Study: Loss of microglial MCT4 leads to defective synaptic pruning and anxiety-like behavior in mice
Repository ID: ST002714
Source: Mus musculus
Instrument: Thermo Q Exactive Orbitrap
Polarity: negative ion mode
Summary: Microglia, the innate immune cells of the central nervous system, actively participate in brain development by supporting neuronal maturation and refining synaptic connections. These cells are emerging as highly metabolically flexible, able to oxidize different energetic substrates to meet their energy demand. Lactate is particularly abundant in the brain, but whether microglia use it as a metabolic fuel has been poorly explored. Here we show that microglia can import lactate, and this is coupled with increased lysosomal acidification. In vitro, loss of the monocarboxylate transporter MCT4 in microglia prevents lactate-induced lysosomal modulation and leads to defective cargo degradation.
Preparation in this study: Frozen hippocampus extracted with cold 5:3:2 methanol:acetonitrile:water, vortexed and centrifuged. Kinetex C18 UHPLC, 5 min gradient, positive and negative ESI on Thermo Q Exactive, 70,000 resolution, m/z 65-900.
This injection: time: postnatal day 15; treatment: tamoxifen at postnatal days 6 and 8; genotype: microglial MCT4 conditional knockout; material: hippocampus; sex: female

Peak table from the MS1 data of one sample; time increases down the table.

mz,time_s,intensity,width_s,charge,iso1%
716.523,167,5.1e3,24,-,-
750.544,167,5.0e3,25,-,-
100.002,167,4.6e3,6,-,-
226.996,167,4.4e3,4,-,-
221.081,167,4.1e3,4,-,-
191.093,167,4.0e3,8,-,-
273.098,167,4.0e3,5,-,-
224.094,167,3.8e3,9,-,-
259.119,167,3.5e3,6,-,-
96.019,168,5.5e3,8,-,-
271.119,168,4.5e3,12,-,-
78.917,168,4.4e3,8,-,-
447.236,168,4.0e3,5,-,-
455.267,168,3.8e3,6,-,-
219.175,169,3.5e3,6,-,-
367.243,170,1.1e4,5,-,-
156.997,170,4.6e3,3,-,-
222.120,171,5.0e3,5,-,-
287.114,171,4.2e3,4,-,-
552.273,171,4.2e4,6,1,28
180.033,171,2.7e4,10,-,-
747.518,171,1.7e4,4,-,-
116.931,171,9.4e3,15,-,-
590.338,171,9.2e3,5,-,-
766.540,171,5.7e3,25,-,-
443.257,171,5.3e3,13,-,-
503.209,171,5.1e3,13,-,-
515.281,171,4.8e3,3,-,-
755.526,171,4.7e3,9,-,-
647.305,171,4.7e3,8,-,-
345.155,171,4.2e3,13,-,-
135.044,171,4.1e3,11,-,-
85.028,171,4.1e3,5,-,-
283.119,171,3.9e3,5,-,-
127.075,171,3.7e3,5,-,-
111.007,171,3.5e3,5,-,-
243.087,171,3.1e3,8,-,-
194.905,172,1.5e4,5,-,-
116.923,172,1.2e4,5,-,-
172.957,172,1.1e4,10,-,-
461.349,172,1.0e4,21,1,39
701.539,172,7.1e3,10,-,-
207.011,172,5.0e3,3,-,-
237.098,172,4.9e3,4,-,-
653.458,172,4.8e3,4,-,-
221.066,172,4.4e3,8,-,-
289.129,172,4.2e3,20,-,-
421.148,172,4.0e3,8,-,-
299.150,172,3.9e3,9,-,-
391.287,172,3.9e3,8,-,-
225.113,172,3.7e3,8,-,-
442.265,172,3.5e3,10,-,-
317.124,172,3.3e3,5,-,-
90.008,172,7.6e4,2,-,-
108.019,172,4.6e4,2,-,-
93.008,172,3.6e4,2,-,-
116.024,172,3.4e4,2,-,-
104.024,172,2.6e4,3,-,-
242.176,172,4.5e3,3,-,-
309.174,173,3.8e3,8,-,-
240.076,173,5.6e3,21,-,-
313.165,173,4.2e3,18,-,-
642.574,173,3.8e3,5,-,-
299.044,173,3.7e3,9,-,-
213.149,174,4.3e3,13,-,-
100.002,175,4.8e3,4,-,-
113.034,175,4.6e3,2,-,-
115.029,175,5.8e3,4,-,-
112.998,175,5.6e3,7,-,-
121.028,176,3.6e4,3,-,-
116.922,176,1.1e4,3,-,-
352.206,176,5.9e3,15,-,-
125.059,176,4.3e3,12,-,-
357.280,177,3.0e4,2,-,-
417.340,177,7.3e4,5,1,27
729.625,177,2.1e4,2,-,-
313.191,177,1.1e4,2,-,-
276.053,177,6.1e3,9,-,-
883.531,177,5.6e3,4,-,-
121.028,178,5.2e4,9,-,-
524.278,178,1.5e4,10,-,-
794.546,178,1.0e4,19,-,-
724.528,178,7.6e3,5,-,-
556.304,178,7.4e3,2,-,-
313.165,178,6.5e3,4,-,-
199.097,178,6.1e3,29,-,-
110.974,178,5.8e3,3,-,-
882.529,178,5.6e3,2,-,-
766.513,178,5.6e3,4,-,-
128.011,178,3.1e4,2,-,-
140.024,178,1.8e4,8,-,-
131.011,178,1.8e4,7,-,-
154.027,178,1.6e4,6,-,-
194.046,178,1.4e4,8,-,-
221.057,178,9.6e3,9,-,-
197.046,178,9.3e3,8,-,-
210.041,178,9.3e3,5,-,-
225.053,178,9.3e3,14,-,-
155.023,178,9.0e3,8,-,-
207.042,178,8.9e3,13,-,-
125.899,178,8.9e3,15,-,-
152.045,178,8.5e3,15,-,-
145.027,178,8.1e3,13,-,-
165.019,178,6.7e3,8,-,-
156.019,178,6.7e3,6,-,-
176.045,178,6.7e3,4,-,-
237.053,178,6.5e3,5,-,-
235.073,178,6.4e3,16,-,-
188.021,178,6.1e3,5,-,-
223.037,178,6.0e3,6,-,-
327.254,179,6.8e4,2,1,19
317.225,179,5.3e4,2,-,-
443.356,179,2.9e4,2,-,-
755.640,179,2.1e4,2,-,-
528.273,179,1.4e4,5,-,-
191.093,179,1.1e4,15,-,-
215.104,179,1.0e4,4,-,-
140.045,179,1.0e4,13,-,-
521.333,179,9.6e3,2,-,-
109.998,179,9.5e3,9,-,-
172.070,179,9.3e3,7,-,-
135.038,179,9.2e3,8,-,-
151.061,179,9.0e3,18,-,-
140.009,179,8.7e3,4,-,-
100.014,179,8.6e3,6,-,-
77.013,179,8.1e3,6,-,-
243.099,179,7.9e3,5,-,-
215.068,179,7.6e3,5,-,-
187.081,179,7.2e3,3,-,-
187.097,179,6.5e3,6,-,-
92.032,179,6.3e3,13,-,-
151.039,179,6.0e3,14,-,-
375.261,179,5.6e3,8,-,-
208.062,180,7.6e3,10,-,-
166.015,180,1.2e4,8,-,-
84.019,180,9.4e3,8,-,-
126.030,180,8.0e3,8,-,-
100.002,180,7.9e3,3,-,-
148.070,180,7.7e3,8,-,-
129.044,180,7.1e3,14,-,-
73.028,180,7.1e3,12,-,-
203.093,180,7.0e3,5,-,-
112.987,180,6.8e3,20,-,-
160.038,180,6.3e3,8,-,-
85.028,180,6.0e3,11,-,-
104.024,181,1.0e5,6,-,-
69.008,181,8.6e4,6,-,-
94.003,181,6.2e4,7,-,-
80.000,181,6.0e4,7,-,-
97.003,181,5.8e4,7,-,-
102.008,181,5.6e4,4,-,-
89.013,181,5.3e4,6,-,-
103.016,181,5.0e4,7,-,-
65.997,181,4.8e4,6,-,-
107.011,181,4.4e4,7,-,-
109.003,181,3.3e4,7,-,-
96.008,181,2.9e4,6,-,-
106.036,181,2.8e4,8,-,-
79.029,181,2.3e4,6,-,-
105.008,181,9.8e3,2,-,-
135.055,181,8.7e3,12,-,-
226.073,181,6.8e3,7,-,-
174.030,181,6.2e3,8,-,-
241.084,181,6.1e3,5,-,-
239.092,181,5.8e3,2,-,-
742.539,181,6.9e3,21,-,-
110.974,181,5.5e3,3,-,-
882.528,181,5.0e3,5,-,-
267.143,182,5.3e3,2,-,-
647.306,182,5.2e3,4,-,-
392.284,183,2.2e4,19,-,-
637.559,183,1.4e4,2,-,-
392.320,183,8.6e3,17,-,-
313.165,184,6.3e3,12,-,-
115.002,184,4.8e3,5,-,-
99.044,185,5.5e3,12,-,-
368.265,186,7.4e4,44,-,-
121.028,186,5.5e4,3,-,-
473.384,186,5.4e4,42,1,32
611.383,186,1.7e4,28,-,-
116.931,186,1.6e4,25,-,-
594.374,186,1.5e4,28,-,-
389.275,186,1.5e4,39,-,-
641.570,186,1.1e4,23,-,-
618.484,186,1.0e4,21,-,-
369.257,186,9.9e3,48,-,-
580.359,186,9.0e3,22,-,-
119.945,186,8.1e3,11,-,-
160.934,186,7.2e3,17,-,-
515.281,186,6.8e3,9,-,-
298.156,186,6.3e3,11,-,-
96.921,186,5.9e3,3,-,-
227.092,186,5.7e3,9,-,-
766.542,186,5.6e3,4,-,-
395.293,186,4.9e3,3,-,-
168.988,187,2.7e4,40,-,-
536.380,187,1.5e4,17,-,-
362.286,187,1.0e4,22,-,-
701.539,187,7.0e3,18,-,-
203.093,187,6.8e3,4,-,-
156.000,187,6.4e3,11,-,-
84.019,187,5.8e3,4,-,-
242.985,187,5.6e3,12,-,-
241.084,187,5.5e3,5,-,-
100.932,187,5.5e3,5,-,-
451.324,187,8.5e3,16,-,-
224.093,187,8.0e3,17,-,-
164.082,187,4.8e3,5,-,-
724.528,188,6.4e3,7,-,-
136.990,188,5.8e3,8,-,-
105.959,188,1.7e4,46,-,-
116.923,188,1.6e4,12,-,-
88.002,188,8.1e3,18,-,-
99.007,188,7.1e3,10,-,-
105.019,188,6.2e3,7,-,-
390.285,189,7.7e3,5,-,-
365.246,189,6.8e3,5,-,-
307.194,189,5.7e3,9,-,-
306.200,189,7.8e3,12,-,-
115.029,189,7.4e3,4,-,-
294.182,189,6.1e3,3,-,-
173.065,189,6.0e3,7,-,-
94.011,189,6.0e3,7,-,-
109.022,189,5.8e3,7,-,-
210.041,190,5.9e3,6,-,-
393.277,190,1.0e5,2,-,-
121.028,190,5.3e4,3,-,-
403.306,190,4.6e4,2,-,-
702.596,190,4.1e4,48,-,-
593.372,190,3.7e4,25,-,-
395.274,190,2.9e4,2,-,-
589.336,190,2.7e4,21,-,-
611.329,190,9.4e3,12,-,-
818.591,190,9.1e3,13,-,-
369.268,190,9.0e3,16,-,-
102.955,190,8.4e3,11,-,-
155.978,190,7.9e3,4,-,-
443.260,190,7.4e3,12,-,-
421.148,190,6.9e3,7,-,-
221.066,190,6.6e3,7,-,-
239.092,190,6.5e3,10,-,-
237.098,190,6.2e3,12,-,-
716.523,190,6.0e3,10,-,-
241.108,190,6.0e3,7,-,-
365.240,190,5.8e3,8,-,-
127.896,190,4.9e3,2,-,-
333.280,191,2.8e4,2,-,-
236.096,191,1.4e4,31,-,-
273.134,191,7.1e3,14,-,-
571.326,191,6.2e3,4,-,-
134.864,191,5.8e3,11,-,-
187.097,192,6.3e3,2,-,-
170.071,192,6.2e3,3,-,-
359.295,194,4.1e4,2,-,-
212.978,194,1.4e4,47,-,-
295.264,194,1.2e4,2,-,-
149.009,195,1.6e4,7,-,-
120.043,195,1.5e4,29,-,-
224.093,195,1.2e4,33,-,-
140.045,195,1.2e4,31,-,-
100.003,195,8.5e3,10,-,-
214.109,195,8.3e3,36,-,-
110.043,195,6.6e3,3,-,-
177.077,195,3.0e4,32,-,-
239.105,195,2.2e4,15,-,-
133.059,195,1.7e4,36,-,-
178.061,195,1.4e4,35,-,-
172.957,195,1.2e4,29,-,-
193.072,195,1.0e4,12,-,-
156.019,195,1.0e4,14,-,-
239.068,195,9.1e3,7,-,-
78.917,195,9.1e3,34,-,-
99.007,195,9.0e3,17,-,-
174.066,195,8.9e3,32,-,-
228.100,195,8.5e3,9,-,-
108.900,195,7.9e3,21,-,-
85.028,195,7.0e3,3,-,-
112.014,195,7.0e3,8,-,-
203.093,195,6.9e3,7,-,-
158.022,195,6.7e3,8,-,-
203.056,195,6.4e3,5,-,-
485.271,196,1.0e4,12,-,-
407.265,196,7.9e3,15,-,-
647.305,196,6.7e3,8,-,-
724.527,196,5.2e3,3,-,-
224.068,196,8.4e3,21,-,-
241.120,196,8.2e3,19,-,-
211.037,197,9.6e3,10,-,-
226.073,197,7.8e3,19,-,-
216.052,197,7.6e3,9,-,-
176.020,197,5.8e3,5,-,-
278.116,197,8.4e3,18,-,-
253.084,197,6.0e3,7,-,-
186.077,197,1.0e5,32,-,-
66.008,197,1.0e5,7,-,-
161.046,197,8.7e4,29,-,-
163.061,197,8.6e4,31,-,-
136.050,197,8.6e4,36,-,-
148.050,197,7.7e4,31,-,-
158.046,197,7.6e4,24,-,-
110.034,197,7.3e4,32,-,-
68.013,197,6.9e4,26,-,-
105.044,197,6.9e4,36,1,11
198.078,197,6.4e4,33,-,-
144.055,197,6.4e4,31,-,-
82.028,197,6.3e4,14,-,-
82.039,197,6.2e4,26,-,-
119.035,197,6.1e4,30,-,-
103.016,197,5.7e4,7,-,-
161.082,197,4.8e4,31,-,-
146.071,197,4.5e4,34,-,-
175.061,197,4.3e4,33,-,-
160.062,197,4.2e4,31,-,-
96.055,197,4.2e4,27,-,-
174.077,197,4.1e4,33,-,-
138.066,197,4.1e4,33,-,-
150.066,197,3.9e4,33,-,-
200.093,197,3.9e4,34,-,-
135.066,197,3.6e4,31,-,-
211.073,197,3.4e4,31,-,-
199.073,197,3.2e4,31,-,-
148.062,197,3.0e4,34,-,-
185.082,197,2.9e4,31,-,-
189.077,197,2.6e4,31,-,-
187.073,197,2.5e4,10,-,-
183.067,197,2.4e4,37,-,-
212.093,197,2.4e4,18,-,-
188.093,197,2.4e4,34,-,-
201.089,197,2.3e4,29,-,-
137.045,197,2.3e4,20,-,-
227.104,197,2.1e4,31,-,-
160.025,197,2.1e4,10,-,-
119.060,197,2.0e4,21,-,-
190.072,197,2.0e4,14,-,-
162.077,197,2.0e4,32,-,-
185.057,197,1.8e4,13,-,-
216.088,197,1.6e4,13,-,-
158.071,197,1.6e4,32,-,-
81.044,197,1.6e4,32,-,-
229.084,197,1.4e4,13,-,-
264.100,197,1.4e4,13,-,-
187.025,197,1.3e4,7,-,-
243.099,197,1.3e4,29,-,-
194.046,197,1.2e4,12,-,-
215.104,197,1.2e4,34,-,-
251.105,197,1.1e4,34,-,-
149.082,197,1.0e4,37,-,-
179.056,197,9.4e3,16,-,-
176.093,197,9.2e3,38,-,-
189.088,197,9.2e3,6,-,-
279.111,197,9.0e3,5,-,-
176.045,197,8.9e3,16,-,-
113.034,197,8.8e3,11,-,-
236.069,197,8.7e3,19,-,-
249.089,197,8.7e3,11,-,-
77.013,197,8.4e3,21,-,-
109.022,197,8.2e3,6,-,-
123.066,197,8.0e3,7,-,-
139.014,197,7.8e3,4,-,-
201.041,197,7.8e3,6,-,-
200.020,197,7.6e3,4,-,-
192.031,197,7.5e3,5,-,-
214.036,197,7.4e3,13,-,-
242.115,197,6.8e3,5,-,-
230.104,197,6.6e3,5,-,-
155.035,198,1.0e5,24,-,-
159.030,198,9.0e4,10,-,-
143.035,198,8.0e4,15,-,-
145.014,198,8.0e4,15,-,-
184.062,198,7.2e4,31,-,-
170.046,198,7.1e4,10,-,-
119.024,198,6.8e4,21,-,-
146.035,198,6.1e4,24,-,-
213.089,198,5.7e4,34,-,-
146.046,198,5.7e4,21,-,-
225.089,198,4.8e4,33,-,-
174.041,198,4.8e4,15,-,-
182.046,198,4.6e4,10,-,-
142.040,198,4.4e4,24,-,-
169.051,198,4.2e4,31,-,-
196.062,198,4.0e4,31,-,-
186.041,198,3.9e4,13,-,-
136.014,198,3.7e4,8,-,-
168.030,198,3.7e4,7,-,-
123.019,198,3.5e4,22,-,-
188.057,198,3.4e4,30,-,-
150.030,198,3.3e4,8,-,-
121.039,198,3.0e4,16,-,-
237.089,198,2.9e4,22,-,-
171.030,198,2.9e4,7,-,-
197.057,198,2.9e4,24,-,-
115.014,198,2.8e4,24,-,-
144.043,198,2.8e4,15,-,-
128.011,198,2.7e4,8,-,-
134.071,198,2.7e4,31,-,-
205.072,198,2.6e4,33,-,-
252.100,198,2.5e4,34,-,-
210.078,198,2.4e4,32,-,-
200.057,198,2.4e4,15,-,-
167.035,198,2.4e4,7,-,-
